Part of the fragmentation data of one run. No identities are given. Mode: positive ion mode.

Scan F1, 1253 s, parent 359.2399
195.0222:9 251.2190:6 312.1629:6 313.1816:17 314.2079:7 315.3434:7 323.1024:11 331.1102:7 340.1167:13 341.1581:100

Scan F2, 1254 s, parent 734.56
413.4506:36 553.2524:26 636.2332:41 652.1827:26 690.4800:43 698.4363:64 699.2181:41 703.9435:38 716.3256:83 717.0483:100

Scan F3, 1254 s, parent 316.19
186.0959:8 215.0427:12 231.9962:100 242.1498:7 270.1646:28 271.1391:6 272.1944:8 298.1184:56 299.1884:5 316.1906:15

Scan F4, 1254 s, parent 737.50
429.2074:4 591.5797:3 609.3860:3 621.3570:6 679.5078:3 693.4225:8 718.7950:7 719.3624:11 719.8831:3 737.4985:100

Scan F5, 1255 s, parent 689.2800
445.4993:15 588.6384:21 601.2853:28 614.4960:18 653.4101:48 656.8008:17 657.9727:28 659.1503:26 670.4594:66 671.1962:100

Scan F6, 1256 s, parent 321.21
195.1346:5 257.1783:5 259.1094:5 261.1799:6 275.0973:15 277.2571:4 285.1209:16 290.9875:6 303.1185:100 303.9532:7

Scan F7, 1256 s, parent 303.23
203.0845:5 229.2238:5 241.2527:4 243.1164:6 245.1013:6 257.1327:13 267.1585:17 275.0854:8 285.1639:100 286.0514:11

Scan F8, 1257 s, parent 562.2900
326.9505:23 431.3715:26 480.4054:22 517.1630:41 519.3819:29 527.0679:32 532.1229:25 543.2552:39 544.3323:88 545.1522:100

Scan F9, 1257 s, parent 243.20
171.9847:7 183.0379:8 197.1866:14 198.1909:7 199.1201:6 207.0321:12 215.1517:13 225.0802:100 225.9779:7 228.1534:6

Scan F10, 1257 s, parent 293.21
219.2225:11 220.1988:10 229.2318:5 233.1133:5 235.0797:5 247.1339:19 257.1393:10 260.8461:5 275.1414:100 276.1211:10

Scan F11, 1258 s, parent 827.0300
441.2984:40 577.2416:43 627.7806:43 723.4965:41 746.5507:45 777.5015:51 781.6551:100 782.7290:62 791.0210:37 809.0337:97

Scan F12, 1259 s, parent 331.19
267.1639:5 271.2088:7 285.2308:13 287.0826:7 295.0810:7 299.0774:5 301.1918:6 303.0883:5 313.0480:100 314.1367:9

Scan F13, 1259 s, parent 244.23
197.9051:14 200.1371:14 202.1019:15 208.1615:9 212.1403:7 213.1716:7 213.9982:10 216.1806:29 226.0488:100 227.1169:38

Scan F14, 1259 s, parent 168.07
97.9717:9 108.0173:11 109.8739:4 123.8916:22 125.9354:100 127.0590:19 138.0277:19 139.8443:26 149.9452:37 151.0892:10

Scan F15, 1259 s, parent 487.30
423.2191:9 427.2524:11 433.2347:7 439.2525:6 441.3192:17 443.3179:15 451.3026:16 468.6867:8 469.2808:100 470.1737:11

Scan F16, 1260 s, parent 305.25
207.1698:7 241.1195:7 245.1234:7 247.1519:7 259.0098:19 260.9619:7 263.1196:7 269.1002:12 287.0462:100 288.1623:14

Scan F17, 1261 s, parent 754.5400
325.4059:13 457.7291:12 571.6301:44 610.2470:15 656.0817:23 695.3373:100 695.8952:15 718.0650:17 725.5375:19 736.0692:30

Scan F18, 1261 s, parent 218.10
126.0135:34 138.0691:12 168.0201:87 174.0167:10 175.1746:10 176.2034:17 177.1276:32 186.1111:35 190.1736:20 200.0491:100

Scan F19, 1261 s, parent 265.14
149.0816:17 205.1195:12 219.1845:14 220.0510:7 222.9726:7 229.1670:15 233.0764:7 237.1371:21 247.0624:100 247.8935:8

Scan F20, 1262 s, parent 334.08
153.0760:16 221.1788:14 287.1715:26 288.0783:36 289.2951:19 297.2073:21 304.0773:13 315.1379:87 316.1514:100 317.1346:15

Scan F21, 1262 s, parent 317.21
253.0802:5 257.0493:11 258.1126:6 271.2190:24 272.2101:5 273.2046:6 281.2330:16 289.2680:11 299.1236:100 300.2212:11

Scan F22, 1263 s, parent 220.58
161.0483:12 174.1207:15 175.1147:23 178.0141:15 178.8779:27 192.0518:16 193.1167:13 202.0550:78 203.0280:100 204.1005:15

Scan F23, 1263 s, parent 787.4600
406.3345:18 527.6522:19 567.1791:13 662.7552:15 705.6815:14 751.2522:20 757.1035:16 768.9608:100 769.6066:42 773.6609:39

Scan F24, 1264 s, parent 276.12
177.1002:8 204.1447:9 220.1403:8 230.1107:36 232.1619:9 234.0971:12 240.2128:7 248.1064:13 258.0353:100 259.1226:16

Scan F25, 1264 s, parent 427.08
257.3058:6 268.9716:12 299.3362:6 367.2723:7 381.0961:22 382.3629:6 391.4103:10 399.2305:6 408.2502:39 409.1107:100

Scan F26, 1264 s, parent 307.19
182.1120:29 233.0837:7 235.1882:8 247.0731:7 249.2204:9 261.1798:19 271.1455:17 288.1905:18 289.1243:100 290.1043:19

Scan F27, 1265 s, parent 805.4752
465.0692:47 683.1561:36 699.1561:34 702.8795:34 706.3369:17 721.0460:39 769.3865:100 786.8464:35 787.5437:74 788.5287:63

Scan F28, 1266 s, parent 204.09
125.9660:57 137.9716:8 144.0562:4 148.1574:2 161.1967:2 161.9299:6 163.0663:3 167.9221:37 176.1522:9 185.9300:100

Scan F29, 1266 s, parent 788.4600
569.0135:43 610.0854:50 706.2947:56 730.4009:40 737.3021:53 751.9835:49 752.5560:100 758.4709:63 764.4094:37 770.1519:98

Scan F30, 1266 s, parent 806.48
387.3536:58 439.3019:47 564.1204:100 588.8423:51 636.1754:62 734.1285:84 741.9766:49 770.4297:49 788.3084:62 789.3578:76

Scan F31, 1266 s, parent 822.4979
438.2659:47 479.7996:66 481.1094:86 544.3842:68 754.3478:61 777.1774:100 778.0994:92 779.1556:55 803.5649:87 804.1558:48

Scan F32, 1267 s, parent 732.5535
392.3051:20 476.3282:32 522.0831:21 660.1145:26 661.2266:20 688.0196:35 697.0827:33 713.6378:30 714.1660:100 715.1371:25

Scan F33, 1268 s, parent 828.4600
706.4338:5 708.2119:4 723.4376:10 724.3686:68 766.2864:6 782.3487:5 792.4539:15 809.1472:7 810.3716:100 811.2872:7

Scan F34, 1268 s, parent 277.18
147.0020:7 205.1690:7 217.0838:13 218.1268:7 231.1751:25 235.1633:17 245.1638:11 249.1368:10 259.0942:100 260.1286:14

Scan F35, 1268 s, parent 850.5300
715.3519:13 718.0479:17 733.3141:12 751.0688:67 751.6799:24 762.4929:16 769.2847:100 787.2421:15 806.3192:33 832.1389:28

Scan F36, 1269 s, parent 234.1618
80.9130:6 97.0772:7 107.0045:11 110.9425:7 114.0018:8 121.0840:8 163.0700:100 181.0560:69 198.1310:95 216.0193:14

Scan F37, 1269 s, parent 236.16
163.1095:100 163.9786:9 181.0312:66 186.1262:9 190.0992:12 198.1830:78 204.0611:13 206.0395:9 208.1539:13 218.0511:52

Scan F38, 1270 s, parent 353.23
292.8232:4 295.0381:4 305.0032:5 307.0790:18 308.3145:4 309.2206:5 317.2179:18 323.1314:4 335.1093:100 336.3600:6

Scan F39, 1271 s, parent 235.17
162.9870:7 164.0939:100 174.9830:11 179.0439:39 182.0168:74 189.0874:13 193.0411:9 199.1514:94 207.0779:17 217.0633:52

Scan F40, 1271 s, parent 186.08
115.9841:5 124.0098:4 126.0209:24 127.0600:7 130.0163:8 138.0237:12 140.1333:8 143.9476:23 158.0761:5 167.9782:100

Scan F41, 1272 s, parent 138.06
67.9964:7 69.0326:4 94.9304:1 95.9869:100 96.9967:83 109.9468:46 111.1130:10 116.9533:5 120.0584:31 120.9215:12

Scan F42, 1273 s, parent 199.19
83.0771:11 83.8847:11 111.0368:11 142.9128:14 153.0744:12 156.9715:51 164.0367:13 171.0515:24 180.9861:100 182.1637:22

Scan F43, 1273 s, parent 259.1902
156.1047:3 175.8756:4 214.1094:6 215.0942:5 217.1309:5 218.1813:6 232.1789:9 241.0508:4 242.0789:100 243.0608:13

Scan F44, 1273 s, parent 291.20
191.1048:78 229.1517:6 230.9496:7 233.1092:12 245.1033:22 249.1313:6 255.1325:11 263.1631:9 273.0803:100 274.0870:11

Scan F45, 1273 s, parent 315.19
241.1138:11 255.0311:8 259.0917:7 269.0710:11 271.0873:7 279.2230:13 284.9981:6 287.0965:10 297.0421:100 298.2574:7

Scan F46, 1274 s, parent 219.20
88.9443:42 107.0164:13 144.9514:100 163.0694:55 173.1977:9 177.1480:7 191.1591:11 201.0116:25 202.1091:15 203.0658:38

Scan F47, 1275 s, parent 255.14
91.0358:4 104.8942:14 195.0657:3 199.0495:12 209.1523:16 219.0578:3 222.1591:3 227.1462:100 236.0472:4 237.1494:57

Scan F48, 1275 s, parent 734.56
471.4100:70 474.2938:32 569.3073:60 668.1383:37 672.2394:32 691.4141:39 701.7667:38 716.0846:100 717.4250:47 725.9068:44

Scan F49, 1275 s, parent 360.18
106.0936:9 209.0405:32 227.1863:36 255.0603:20 294.1397:10 312.2126:52 315.2065:10 341.1471:10 342.1696:100 342.9328:11

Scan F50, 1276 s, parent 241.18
181.0192:14 185.1091:14 195.0025:15 199.1349:20 204.9717:9 209.0319:8 213.0222:13 214.0699:7 223.0113:100 224.2227:7

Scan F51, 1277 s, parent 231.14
133.0230:26 159.0071:2 171.0355:22 175.0499:100 184.9638:6 189.0630:5 201.9771:2 203.1378:7 213.0395:58 213.9888:3

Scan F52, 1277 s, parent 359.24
227.1517:6 285.0443:6 312.1833:9 313.1928:20 314.3529:5 328.7942:7 329.7348:6 331.1266:5 341.1391:100 342.1205:21

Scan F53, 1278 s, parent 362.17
211.0072:18 229.0765:29 257.0024:14 312.2362:14 313.1270:15 314.1536:27 316.2354:12 343.3100:27 344.1396:100 345.2528:15

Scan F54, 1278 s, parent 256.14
104.8744:15 198.9664:9 200.0827:19 209.1618:7 210.1399:8 227.0892:33 228.1329:100 237.1549:10 238.1297:63 241.1168:7

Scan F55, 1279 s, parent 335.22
237.2587:5 273.0649:5 289.0766:17 291.1626:11 293.1722:6 299.2229:17 300.2161:5 307.0905:8 317.0783:100 318.2296:17

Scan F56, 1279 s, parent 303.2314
203.1417:8 214.8998:7 219.1139:6 243.1128:9 245.1319:6 257.0641:20 267.2232:13 275.1512:13 285.1231:100 286.1644:16

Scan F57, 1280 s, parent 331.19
239.0795:7 253.1727:6 271.1850:13 275.1222:9 285.1529:17 295.2237:9 301.2716:9 303.3187:7 313.1025:100 316.0925:7

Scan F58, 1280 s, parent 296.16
232.0548:9 236.1749:24 250.1355:15 252.2430:8 254.1119:11 260.1384:14 264.2167:56 277.2079:15 278.0953:100 279.0986:21

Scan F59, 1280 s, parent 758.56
361.2260:36 621.2217:71 671.4105:47 697.2947:31 711.5727:29 714.3428:85 721.5391:40 722.2236:48 728.3563:100 740.1461:42

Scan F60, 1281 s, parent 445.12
274.2176:7 300.1620:17 318.1260:100 385.1078:3 398.2841:3 398.9777:5 400.3661:5 409.1598:5 415.3398:6 427.1331:33

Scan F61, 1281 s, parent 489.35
431.2217:9 441.1352:7 443.4610:9 444.4291:12 445.2392:13 453.2232:33 454.1031:8 462.1902:6 471.1791:100 472.1584:18

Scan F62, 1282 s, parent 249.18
136.9384:4 189.1897:15 203.1510:12 204.9858:5 206.1893:5 207.0516:16 213.0806:46 221.1209:27 231.0553:100 232.0883:11

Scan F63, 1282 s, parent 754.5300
571.3341:35 584.3019:8 608.5681:11 633.8218:7 691.0459:9 693.1808:16 695.3993:100 718.1144:11 736.3245:17 737.1996:13

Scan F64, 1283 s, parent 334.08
287.3529:17 288.1564:28 289.2448:17 290.2020:19 291.2296:19 298.2298:16 302.0252:16 306.1664:19 315.1946:58 316.1136:100

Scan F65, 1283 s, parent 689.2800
335.9807:14 589.0566:15 629.1625:17 629.9637:12 643.0104:12 653.0284:24 657.1564:23 659.1566:18 661.1180:17 671.1655:100

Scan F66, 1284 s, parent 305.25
229.2289:6 247.0128:9 259.1002:19 261.0494:7 263.1899:5 269.3049:20 275.0377:10 277.0636:11 287.0955:100 288.2056:15

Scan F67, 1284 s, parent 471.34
395.1147:7 407.3081:10 409.4269:9 425.0003:14 425.9285:11 427.2907:11 430.1358:9 435.3008:46 453.2041:100 454.2608:24

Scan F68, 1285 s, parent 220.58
161.0874:11 175.2244:16 177.0948:21 178.0509:59 179.1071:27 192.0458:24 193.1430:12 202.0943:100 203.0980:85 204.1334:17

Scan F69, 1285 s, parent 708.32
324.3795:38 351.0682:38 460.4546:50 538.4291:42 590.1480:48 618.3793:60 626.5865:38 673.4097:50 689.9861:100 690.7441:100

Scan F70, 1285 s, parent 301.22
215.1947:8 227.1963:11 241.1301:21 243.2325:8 245.0952:9 255.1797:25 259.1266:10 265.0531:16 283.1313:100 284.0353:12

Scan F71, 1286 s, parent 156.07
96.0660:6 97.0490:6 109.9884:49 110.9739:4 113.9227:82 114.9885:8 125.9626:5 127.9272:10 137.9104:100 138.9538:7

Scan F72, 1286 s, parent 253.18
141.0330:3 193.0689:4 197.0184:100 207.0032:7 209.0488:2 211.0377:5 217.0801:5 225.1007:5 235.0658:42 235.9965:5

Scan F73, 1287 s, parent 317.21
253.1494:6 255.3043:10 257.0357:10 271.0626:23 273.2611:6 275.2020:7 281.1155:11 287.0907:10 289.2044:7 299.1010:100

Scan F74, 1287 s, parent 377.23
207.1758:6 316.1164:7 317.1247:14 331.1094:14 332.1685:7 333.1147:7 341.0729:7 358.2522:27 359.1201:100 360.1018:19

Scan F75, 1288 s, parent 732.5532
322.9910:12 427.4794:12 520.9301:11 560.2402:11 593.3536:12 673.2330:15 688.1996:18 714.4199:100 715.1149:10 732.5605:59

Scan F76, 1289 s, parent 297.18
211.0538:16 225.1641:39 239.0518:21 241.0840:19 251.1593:16 253.1395:15 255.0723:16 261.1857:9 269.0982:34 279.0004:100

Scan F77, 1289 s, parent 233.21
106.9305:77 133.0797:9 157.1667:6 173.0594:12 187.0534:24 189.0987:10 191.0858:47 205.2226:26 215.0429:100 216.1740:14

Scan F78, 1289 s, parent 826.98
386.0671:20 411.3417:17 419.8834:19 514.7385:16 723.4593:62 781.1140:22 782.4867:34 797.3916:20 808.2271:43 809.1906:100

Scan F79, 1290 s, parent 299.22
239.1665:11 241.1994:12 253.0910:21 253.9174:11 256.1427:12 257.2260:9 263.0630:13 271.0832:27 281.0959:100 282.1101:15

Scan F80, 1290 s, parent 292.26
219.0878:100 232.0950:6 234.1441:6 246.2428:11 247.0571:5 248.1915:6 256.1923:6 264.2552:6 274.1508:49 275.1745:13

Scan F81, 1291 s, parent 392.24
148.9926:14 297.1938:31 315.1636:37 346.1736:16 347.1780:32 348.1457:27 356.1134:12 362.2253:11 374.1773:100 375.2379:16

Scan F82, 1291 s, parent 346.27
269.0898:13 286.1143:7 287.1748:17 300.3023:14 302.2435:10 304.2506:56 318.1099:9 328.0702:100 329.0193:14 346.2704:12

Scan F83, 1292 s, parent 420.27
237.0876:11 297.1666:23 315.2775:11 357.2335:19 374.0993:18 375.1610:26 376.2430:19 384.0829:13 402.1570:100 403.1578:62

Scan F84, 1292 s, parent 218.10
125.9896:43 167.9457:59 172.0106:17 176.1321:16 176.9585:30 181.9754:11 185.9509:39 190.0067:31 199.9984:100 201.1696:12

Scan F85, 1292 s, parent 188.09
110.9301:9 125.9696:58 127.9621:14 129.0397:10 146.1815:8 147.1223:10 155.9659:7 159.9917:8 170.0407:100 171.0603:9

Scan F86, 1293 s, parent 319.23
235.1567:5 259.2982:7 261.2475:6 273.0265:21 275.1992:6 277.1617:5 283.1867:10 289.2047:5 301.1580:100 302.0652:7

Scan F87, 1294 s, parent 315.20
213.1025:20 241.0252:14 255.2763:8 269.1522:11 270.2281:6 271.1806:6 273.2299:6 279.0320:12 287.0873:7 297.0714:100

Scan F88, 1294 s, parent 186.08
59.9150:5 125.9854:33 127.0610:8 129.9683:3 138.0201:7 139.9340:7 141.9641:6 144.1335:27 145.0742:3 167.9772:100

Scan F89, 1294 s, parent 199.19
83.9856:23 93.0612:19 96.9197:21 98.0710:16 142.9997:16 157.0620:27 163.0503:18 171.1241:22 181.0620:100 182.1907:30

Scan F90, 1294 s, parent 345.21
244.1824:5 257.0013:7 299.1698:32 300.1033:8 302.9544:6 309.2219:20 315.0048:10 316.9222:6 327.1192:100 328.2592:6

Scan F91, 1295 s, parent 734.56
396.4785:17 427.3177:20 479.3754:18 523.3983:35 608.5156:13 680.7287:23 698.6194:15 699.2906:16 716.2481:100 717.2406:29

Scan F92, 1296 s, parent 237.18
149.0642:5 177.1971:10 178.0110:13 179.0418:10 190.9955:24 195.1822:8 205.1701:5 209.0324:14 219.1146:100 220.1868:16

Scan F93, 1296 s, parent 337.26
190.9677:3 245.1476:8 255.1557:6 273.2507:6 277.1106:9 301.1137:11 307.1112:6 309.1972:11 319.0558:100 320.0213:10

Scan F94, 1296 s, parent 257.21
197.0498:15 198.0490:9 211.0080:9 214.0855:8 215.1873:14 221.0177:8 229.1383:23 229.9513:8 239.0688:100 240.1073:14

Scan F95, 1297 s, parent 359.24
269.0504:4 285.0559:4 311.1101:4 313.1552:8 315.1913:7 316.1895:4 323.1473:6 340.4073:10 341.1380:100 342.1370:11

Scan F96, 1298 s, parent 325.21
265.1495:6 266.0784:5 267.9776:17 269.1504:100 279.0616:17 281.2495:8 289.0640:12 295.1196:7 307.0182:99 308.1062:8

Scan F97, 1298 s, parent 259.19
129.0792:22 146.9312:38 199.0807:8 201.1800:8 212.9747:16 215.2521:7 223.1301:7 231.0530:14 241.0342:100 242.0366:14

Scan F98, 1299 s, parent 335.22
249.1625:6 253.2358:6 261.1154:5 275.0622:10 289.0786:18 290.0959:8 299.3161:7 306.9920:4 317.0695:100 318.1480:8

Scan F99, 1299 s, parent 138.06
68.9426:11 92.9439:2 94.0374:4 96.0506:100 96.9303:70 110.0299:41 111.0062:9 120.0517:11 120.9363:8

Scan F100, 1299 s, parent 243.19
197.0960:12 198.1406:10 199.9281:7 201.0880:9 207.1281:12 211.0026:6 212.2528:5 215.1396:11 225.0114:100 226.1210:8

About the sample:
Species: Ircinia campana
Mass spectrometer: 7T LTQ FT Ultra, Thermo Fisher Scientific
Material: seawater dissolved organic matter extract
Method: reverse phase LC, positive ESI, FT-ICR
Setting: near-shore hard bottom reef
Treatment: inhalant reef water
Project: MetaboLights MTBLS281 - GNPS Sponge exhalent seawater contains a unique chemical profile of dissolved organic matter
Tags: Coral reef sea water
